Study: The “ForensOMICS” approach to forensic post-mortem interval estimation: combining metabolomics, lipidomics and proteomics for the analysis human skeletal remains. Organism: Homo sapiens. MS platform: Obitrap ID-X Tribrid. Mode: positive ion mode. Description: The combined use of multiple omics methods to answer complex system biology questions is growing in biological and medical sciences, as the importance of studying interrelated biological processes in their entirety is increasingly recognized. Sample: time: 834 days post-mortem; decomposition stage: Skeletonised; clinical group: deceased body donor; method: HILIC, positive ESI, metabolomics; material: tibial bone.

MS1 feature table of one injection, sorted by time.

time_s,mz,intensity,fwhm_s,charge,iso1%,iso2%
4,173.4610,1.2e5,3,-,-,-
9,775.4824,1.7e5,2,-,-,-
9,753.9710,1.3e5,3,-,-,-
9,836.5864,1.0e5,3,-,-,-
9,519.0408,1.0e5,2,-,-,-
9,666.4207,7.9e4,3,-,-,-
9,793.0616,7.7e4,3,-,-,-
9,643.9059,1.4e5,3,-,-,-
9,596.3758,1.3e5,3,-,-,-
9,749.0364,1.0e5,3,-,-,-
9,611.3861,8.7e4,3,-,-,-
9,508.9929,7.5e4,3,-,-,-
14,844.0824,9.4e4,3,-,-,-
14,993.7458,9.2e4,15,-,-,-
14,858.5990,7.4e4,9,-,-,-
17,173.4592,3.0e5,6,-,-,-
17,651.4541,1.1e5,2,-,-,-
17,467.3001,1.1e5,6,-,-,-
17,637.1126,7.7e4,3,-,-,-
17,612.7590,7.6e4,6,-,-,-
17,866.0953,7.5e4,6,-,-,-
22,611.0515,1.0e5,2,-,-,-
27,173.4618,1.3e5,7,-,-,-
36,173.4591,1.6e5,3,-,-,-
40,173.4598,1.0e5,5,-,-,-
49,173.4615,9.4e4,3,-,-,-
49,593.0867,1.2e5,2,-,-,-
49,636.4441,9.6e4,5,-,-,-
49,514.3887,9.3e4,3,-,-,-
49,583.0738,7.2e4,19,-,-,-
51,819.5088,8.5e4,8,-,-,-
54,534.0508,1.8e5,5,-,-,-
54,800.0566,1.7e5,11,-,-,-
54,709.9451,1.7e5,8,-,-,-
54,705.0103,1.5e5,5,-,-,-
54,621.7683,1.1e5,16,-,-,-
54,722.5075,9.3e4,11,-,-,-
54,793.0618,9.2e4,4,-,-,-
54,651.4536,8.8e4,2,-,-,-
54,924.1372,8.5e4,5,2,59,-
54,773.6153,8.2e4,10,-,-,-
54,653.4120,7.4e4,9,-,-,-
54,483.8771,1.2e5,6,-,-,-
54,594.9448,8.4e4,11,-,-,-
55,173.4604,1.7e5,6,-,-,-
55,858.5997,8.0e4,8,-,-,-
55,822.5711,7.9e4,3,-,-,-
55,820.0099,7.5e4,6,-,-,-
68,173.4597,2.5e5,5,-,-,-
68,836.5873,1.4e5,2,-,-,-
68,284.2060,1.4e5,2,-,-,-
68,709.5132,1.3e5,2,-,-,-
68,372.2589,1.0e5,4,-,-,-
68,436.3988,9.9e4,2,-,-,-
68,422.3836,9.6e4,2,-,-,-
68,607.7620,9.0e4,2,-,-,-
68,416.2849,7.9e4,2,-,-,-
68,673.9965,7.6e4,2,-,-,-
79,328.2319,1.2e5,8,-,-,-
79,468.3884,9.6e4,2,-,-,-
79,902.1238,9.4e4,6,2,64,-
79,572.9317,9.0e4,2,-,-,-
79,820.0100,8.3e4,5,-,-,-
79,866.0953,8.0e4,4,-,-,-
79,533.8408,7.9e4,4,-,-,-
80,173.4606,1.7e5,6,-,-,-
87,813.5704,3.6e5,2,-,-,-
87,145.0966,3.6e5,60,1,11,-
87,777.5418,3.3e5,2,1,26,-
87,173.4594,3.2e5,3,-,-,-
87,835.5838,2.5e5,3,-,-,-
87,643.4043,2.4e5,2,1,30,-
87,948.7166,2.3e5,3,-,-,-
87,857.5960,2.3e5,2,-,-,-
87,550.4172,2.2e5,3,-,-,-
87,687.4303,2.2e5,2,2,63,-
87,731.4563,2.0e5,2,2,82,-
87,992.7427,1.9e5,2,1,50,-
87,581.7006,1.7e5,2,-,-,-
87,709.9448,1.7e5,2,-,-,-
87,508.6585,1.7e5,2,-,-,-
87,555.3517,1.6e5,2,-,-,-
87,690.4929,1.6e5,5,2,43,-
87,607.4270,1.5e5,2,-,-,-
87,558.4152,1.5e5,3,-,-,-
87,734.5192,1.4e5,3,-,-,-
87,552.6845,1.4e5,2,-,-,-
87,553.7230,1.4e5,2,-,-,-
87,800.0566,1.4e5,9,2,53,-
87,491.8747,1.3e5,5,-,-,-
87,638.9707,1.3e5,2,-,-,-
87,578.4124,1.3e5,3,-,-,-
87,524.7071,1.3e5,2,-,-,-
87,596.3762,1.2e5,2,3,71,-
87,879.6093,1.2e5,2,-,-,-
87,727.0231,1.2e5,3,-,-,-
87,621.8928,1.2e5,2,2,40,-
87,469.3599,1.2e5,3,-,-,-
87,861.6670,1.1e5,3,1,43,-
87,775.9835,1.1e5,2,-,-,-
87,821.5671,1.1e5,2,2,115,-
87,568.3985,1.1e5,2,3,56,-
87,401.2613,1.1e5,3,-,-,-
87,666.4207,1.1e5,2,-,-,-
87,565.3598,1.0e5,2,-,-,-
87,621.7682,1.0e5,3,-,-,-
87,877.6621,1.0e5,2,-,-,-
87,389.2571,1.0e5,3,-,-,-
87,593.0865,9.6e4,2,-,-,-
87,843.5804,9.3e4,2,2,88,-
87,582.3694,9.2e4,2,-,-,-
87,651.4541,9.2e4,4,-,-,-
87,524.4505,9.2e4,2,-,-,-
87,489.3131,9.0e4,5,-,-,-
87,452.3936,8.5e4,2,-,-,-
87,464.2983,8.3e4,3,-,-,-
87,612.7589,8.1e4,2,-,-,-
87,594.9451,8.0e4,3,-,-,-
87,865.5936,7.7e4,2,2,75,-
87,804.4865,7.6e4,3,-,-,-
87,793.0622,7.6e4,3,-,-,-
87,757.0341,7.3e4,3,-,-,-
96,173.4580,1.3e5,4,-,-,-
96,832.2382,1.3e5,6,1,80,67
96,709.3778,1.1e5,6,-,-,-
97,758.2198,2.4e5,4,1,71,60
97,793.6065,1.6e5,7,-,-,-
97,707.4922,7.8e4,5,-,-,-
97,934.6374,3.9e5,5,1,62,19
97,906.2569,8.2e4,5,-,-,-
97,706.4932,7.7e4,5,-,-,-
98,586.4367,3.4e5,5,1,59,12
98,792.6037,3.0e5,5,-,-,-
98,736.5408,2.3e5,7,1,47,-
98,644.4902,2.2e5,4,-,-,-
98,631.4946,1.6e5,5,1,39,-
98,492.3228,1.4e5,6,-,-,-
98,550.4659,1.1e5,6,-,-,-
98,839.6224,7.6e4,5,2,86,-
99,624.5041,1.2e5,5,-,-,-
99,607.3895,9.3e4,5,-,-,-
99,580.4764,8.8e4,5,-,-,-
99,492.4249,8.2e4,4,-,-,-
99,624.1352,7.2e4,3,-,-,-
99,594.4924,1.2e5,5,-,-,-
99,475.2960,1.1e5,7,-,-,-
99,522.4350,1.0e5,9,-,-,-
99,425.2136,9.6e4,3,-,-,-
99,548.4260,8.2e4,3,-,-,-
99,902.7122,7.9e4,3,-,-,-
100,800.6434,3.6e5,6,1,59,-
100,624.5389,3.4e5,6,-,-,-
100,844.6691,3.1e5,6,-,-,-
100,726.5701,2.9e5,7,1,44,-
100,522.4712,2.8e5,5,-,-,-
100,814.6597,2.4e5,5,1,33,-
100,770.6335,2.4e5,5,1,50,-
100,638.5184,2.2e5,4,1,33,-
100,682.5445,2.1e5,9,1,57,-
100,888.6955,2.1e5,6,-,-,-
100,610.4875,2.0e5,6,-,-,-
100,815.6255,1.6e5,5,-,-,-
100,771.5993,1.5e5,5,-,-,-
100,682.5801,1.5e5,3,1,37,-
100,726.6069,1.4e5,6,1,65,-
100,858.6860,1.3e5,5,1,46,-
100,699.5424,1.0e5,3,-,-,-
100,784.6489,1.0e5,3,-,-,-
100,668.5300,9.4e4,6,-,-,-
100,536.4506,8.0e4,4,-,-,-
100,744.6093,7.9e4,3,-,-,-
100,872.7010,7.8e4,3,-,-,-
100,506.4404,7.3e4,5,-,-,-
101,473.3168,1.7e5,5,-,-,-
101,478.4455,1.4e5,6,-,-,-
101,518.3698,8.7e4,3,-,-,-
101,491.4292,8.6e4,5,-,-,-
101,668.1619,7.9e4,4,-,-,-
101,638.5538,7.5e4,3,-,-,-
101,279.1581,1.4e5,4,-,-,-
101,520.3530,8.8e4,3,-,-,-
102,149.0228,1.8e5,9,-,-,-
102,270.2783,1.5e5,5,-,-,-
102,447.4036,3.4e5,4,1,35,-
102,786.5907,3.3e5,6,1,42,-
102,674.4604,2.5e5,5,-,-,-
102,389.3622,1.9e5,5,-,-,-
102,580.5129,1.3e5,8,-,-,-
102,449.3827,1.1e5,5,-,-,-
102,932.7217,9.0e4,5,-,-,-
103,830.6168,4.1e5,3,1,42,-
103,743.6053,4.1e5,5,-,-,-
103,758.5963,4.1e5,4,1,40,-
103,727.5341,4.0e5,5,1,30,-
103,556.9055,4.0e5,6,-,-,-
103,858.6479,3.9e5,5,1,39,-
103,155.0463,3.8e5,4,-,-,-
103,507.2703,3.8e5,5,1,30,-
103,946.7004,3.8e5,3,1,50,-
103,830.6546,3.8e5,5,1,37,-
